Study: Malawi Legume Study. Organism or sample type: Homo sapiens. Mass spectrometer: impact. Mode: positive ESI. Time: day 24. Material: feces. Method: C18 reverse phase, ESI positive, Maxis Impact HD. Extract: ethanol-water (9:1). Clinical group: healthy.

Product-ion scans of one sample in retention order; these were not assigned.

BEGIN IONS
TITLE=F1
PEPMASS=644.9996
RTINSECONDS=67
149.0573 74
150.0604 33
159.1375 33
219.0204 43
315.1297 60
325.9540 39
337.0976 100
365.1429 40
417.1403 45
425.0999 34
447.9590 40
470.7067 43
497.0872 33
497.5606 38
509.4665 37
514.8879 34
551.9703 35
645.0072 67
END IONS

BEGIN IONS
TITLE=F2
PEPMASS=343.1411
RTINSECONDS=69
95.0509 4
105.0348 17
117.0662 5
150.0594 6
163.0450 6
163.0736 100
164.0499 5
164.0766 12
165.0912 6
177.0610 7
215.0231 4
221.0855 6
222.9938 6
251.0726 5
264.9096 5
274.9789 5
278.1147 4
341.1938 4
END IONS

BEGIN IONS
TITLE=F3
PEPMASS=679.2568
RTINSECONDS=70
304.0029 5
334.9220 5
337.1041 46
338.1179 13
339.1050 7
365.0877 7
365.1362 100
366.1347 23
367.1404 7
471.7322 5
484.9658 4
490.0149 4
509.5639 7
510.9066 5
515.2981 5
606.7440 5
621.9591 5
622.0253 5
END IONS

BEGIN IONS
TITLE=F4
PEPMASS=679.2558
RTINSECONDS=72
285.0620 4
337.1039 60
338.1039 18
338.1415 6
339.1133 4
365.0153 3
365.1338 100
365.8019 3
366.1414 28
367.1343 10
368.8935 4
387.1625 3
411.3677 4
520.0377 5
524.9144 4
532.8985 4
558.4896 4
622.0350 6
END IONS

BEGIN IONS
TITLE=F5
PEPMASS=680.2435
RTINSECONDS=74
214.0519 4
243.0920 3
257.9871 3
280.1005 3
295.0051 3
337.1047 50
338.1038 21
344.8592 3
365.1362 100
366.1350 19
367.1376 6
367.2198 3
386.9610 4
427.9591 4
490.9721 3
548.0745 3
552.8283 3
622.0217 3
END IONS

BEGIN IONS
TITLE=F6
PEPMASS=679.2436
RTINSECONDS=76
185.0403 3
247.9469 4
329.0946 3
337.0579 4
337.1025 34
338.1060 10
339.1091 5
364.9497 3
364.9934 3
365.1340 100
366.1400 30
366.2341 4
367.1436 3
373.1226 3
473.9799 3
500.4499 3
520.9357 3
562.9039 3
END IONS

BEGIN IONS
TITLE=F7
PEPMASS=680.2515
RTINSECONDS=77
224.0547 3
311.9442 3
319.0116 3
336.6640 3
337.1039 64
338.1120 14
342.0868 3
365.1351 100
366.1436 34
367.1001 3
367.1393 9
381.3866 4
466.0456 3
473.8148 4
526.0757 4
526.8101 3
555.8827 3
645.1447 3
END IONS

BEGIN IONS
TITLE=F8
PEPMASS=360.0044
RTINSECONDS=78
85.0983 8
105.0333 35
133.0639 7
149.0278 8
151.1122 5
163.0761 100
164.0775 15
167.1271 6
195.1748 7
197.1417 10
212.0238 5
234.0407 6
258.0774 5
285.9285 6
298.9442 5
308.9925 5
315.0509 7
355.9405 5
END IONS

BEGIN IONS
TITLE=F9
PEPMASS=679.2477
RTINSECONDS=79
168.0335 4
182.0393 4
186.0799 4
188.0239 4
334.0929 4
337.1026 87
337.1486 5
338.1101 12
358.8152 4
358.9672 4
365.1346 100
366.1386 21
367.1370 6
400.0777 5
403.9095 4
410.8859 4
421.9006 4
484.0178 4
END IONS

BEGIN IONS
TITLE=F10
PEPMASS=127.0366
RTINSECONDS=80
81.0351 4
84.9605 31
98.9810 4
102.9691 4
106.0228 6
109.0475 5
110.9733 4
116.9714 4
127.0378 100
END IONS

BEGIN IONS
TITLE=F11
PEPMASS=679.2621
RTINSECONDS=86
125.0939 2
162.0550 2
163.0786 2
298.1357 3
327.0420 2
337.1037 42
338.1034 13
339.1096 3
365.1342 100
366.1383 11
367.1412 9
371.9562 3
397.0311 3
397.1229 2
405.9818 3
529.9883 2
541.9854 3
570.5586 3
END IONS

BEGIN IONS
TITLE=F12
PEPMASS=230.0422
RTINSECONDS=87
84.9600 10
85.0975 10
86.0956 13
105.0233 8
121.0275 7
140.1114 7
147.0357 10
167.0203 12
195.0175 6
207.1451 6
215.0207 16
216.0214 6
219.0175 16
223.0422 5
230.0393 100
END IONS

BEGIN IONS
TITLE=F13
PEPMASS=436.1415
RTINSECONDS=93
130.1357 6
136.0383 12
162.0523 10
196.0603 16
220.0593 8
230.0417 100
239.9918 6
280.0817 13
298.0915 8
316.0215 7
318.1102 6
334.0984 8
345.0677 6
358.1134 8
400.1265 31
401.1299 9
402.4879 7
418.1348 20
END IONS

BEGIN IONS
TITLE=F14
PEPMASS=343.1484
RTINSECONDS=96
105.0346 37
153.0668 5
157.0880 4
163.0738 100
164.0922 6
180.0740 5
197.0154 6
201.0074 5
211.1343 5
244.0387 4
276.9001 15
277.0805 8
282.0349 6
299.0590 5
325.1933 7
325.2289 5
331.1143 5
341.3446 6
END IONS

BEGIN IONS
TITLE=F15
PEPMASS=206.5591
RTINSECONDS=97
105.0334 13
125.9881 4
134.0570 19
144.0461 12
148.0373 13
159.1266 4
160.9958 6
162.0541 100
165.1145 5
178.9925 4
190.0449 24
195.0475 7
197.0102 7
202.0078 4
END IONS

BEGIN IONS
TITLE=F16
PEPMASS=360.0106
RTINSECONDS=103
105.0366 7
113.0497 6
123.0408 7
124.0450 10
149.0616 7
158.0526 9
163.0519 10
163.0760 100
165.0536 8
166.0510 11
193.0412 7
223.0695 10
275.9804 7
319.0257 8
320.0758 6
343.2227 7
345.0966 8
358.2553 6
END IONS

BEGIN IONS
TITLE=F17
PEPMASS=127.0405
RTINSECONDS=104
81.0093 6
84.0466 4
84.9583 42
88.0239 6
97.0203 8
102.9719 6
110.0532 4
120.9817 5
127.0394 100
END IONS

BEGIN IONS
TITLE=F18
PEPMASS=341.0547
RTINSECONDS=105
92.0474 7
99.0537 20
105.0343 8
108.0439 14
136.0531 8
151.0488 6
156.0103 9
163.0736 100
193.1489 8
199.1089 7
231.0932 6
253.0455 7
254.0584 21
297.0656 12
298.0757 10
338.0968 6
339.1115 43
341.0498 22
END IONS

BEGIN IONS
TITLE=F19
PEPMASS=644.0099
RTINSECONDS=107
149.0615 18
217.9933 7
307.9549 8
311.0541 7
315.1303 7
337.1066 6
381.1084 9
390.0015 7
392.9996 6
461.0262 7
462.4720 7
471.0598 6
493.0147 7
511.0757 6
520.6134 7
597.2092 7
602.0256 6
644.0126 100
END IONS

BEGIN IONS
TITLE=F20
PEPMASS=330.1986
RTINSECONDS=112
86.0972 11
105.0332 6
149.0586 100
150.0632 11
156.0751 6
183.1511 5
197.0770 2
197.1263 2
211.1417 4
272.0802 2
274.1606 4
330.2033 6
END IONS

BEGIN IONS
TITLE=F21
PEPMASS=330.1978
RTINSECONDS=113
86.0968 7
105.0328 5
110.0702 2
149.0594 100
150.0629 5
156.0760 9
183.1483 7
211.1438 7
212.1499 3
255.1472 3
274.1465 5
312.1899 2
326.1350 2
330.1954 10
END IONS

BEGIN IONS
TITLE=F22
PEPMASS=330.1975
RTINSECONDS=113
86.0963 9
105.0336 7
110.0722 3
126.0532 4
149.0295 3
149.0593 100
150.0627 6
155.1532 3
156.0773 31
183.1486 22
184.1504 5
211.1416 10
225.1299 5
255.1443 3
274.1534 8
294.1793 4
312.1942 5
330.1970 10
END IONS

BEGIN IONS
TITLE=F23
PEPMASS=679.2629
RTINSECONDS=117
169.0988 3
334.8597 3
337.1037 46
338.1071 16
341.0424 3
359.0894 3
365.0624 4
365.1349 100
365.9199 3
366.0538 3
366.1383 24
367.1393 3
395.1742 3
484.7682 3
493.9946 3
580.0026 3
580.4842 3
588.6978 3
END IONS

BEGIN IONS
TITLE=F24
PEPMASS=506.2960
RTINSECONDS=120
126.0571 9
167.1147 14
183.1510 5
195.1078 9
215.1414 16
216.1418 8
263.0773 6
289.0157 5
303.0395 8
312.1919 30
313.2014 8
337.0997 9
380.9514 4
400.9969 4
405.1049 5
409.2468 15
499.5991 7
506.2986 100
END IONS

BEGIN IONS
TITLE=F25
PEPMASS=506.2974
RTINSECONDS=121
126.0552 13
150.0632 4
195.1157 7
197.1126 3
202.0472 3
215.1412 17
264.1746 3
278.1493 3
312.1923 19
313.1794 3
313.2004 4
313.2525 4
409.2434 13
411.2555 4
417.1054 3
445.1858 4
487.5449 3
506.2975 100
END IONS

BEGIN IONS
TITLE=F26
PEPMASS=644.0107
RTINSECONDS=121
83.0294 7
149.0624 15
168.0628 7
186.0772 9
254.8871 7
283.0585 7
294.0208 7
334.0972 7
359.0983 7
387.8987 7
434.2892 7
449.0488 7
450.2573 7
457.5024 10
488.4678 7
602.0284 8
641.5172 7
644.0151 100
END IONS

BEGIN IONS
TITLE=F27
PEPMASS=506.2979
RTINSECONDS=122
99.0672 6
126.0529 37
127.0577 5
169.1329 6
195.1121 17
213.1257 5
215.1383 35
216.1447 14
312.1906 55
313.1911 9
332.1180 6
337.1598 5
409.2110 7
409.2445 34
410.2572 7
411.0065 5
466.8988 5
506.3002 100
END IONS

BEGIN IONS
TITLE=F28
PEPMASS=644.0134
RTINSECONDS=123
149.0579 17
200.1127 9
203.0714 9
290.9248 7
300.0644 8
303.8696 9
330.0461 8
330.2022 8
331.9633 8
332.1596 11
334.0837 7
337.1043 13
365.1250 8
393.9764 8
538.9480 7
577.5367 8
641.0154 14
644.0089 100
END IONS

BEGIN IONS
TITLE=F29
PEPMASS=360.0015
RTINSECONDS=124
86.0550 5
102.0557 8
105.0358 27
149.0571 8
156.0771 5
163.0746 100
163.1161 6
164.0758 20
199.0789 6
201.1216 8
209.0944 7
216.1366 7
219.0844 7
245.1259 7
274.1559 8
277.8611 7
319.1058 6
323.6601 7
END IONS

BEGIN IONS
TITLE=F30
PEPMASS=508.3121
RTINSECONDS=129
121.0657 10
126.0566 14
140.0119 11
169.1305 14
195.1122 11
197.1258 12
215.1398 38
286.1720 10
312.1875 55
363.0120 13
369.6873 11
409.2485 59
410.2462 16
413.0710 12
430.9248 10
467.0890 14
506.2920 24
508.3128 100
END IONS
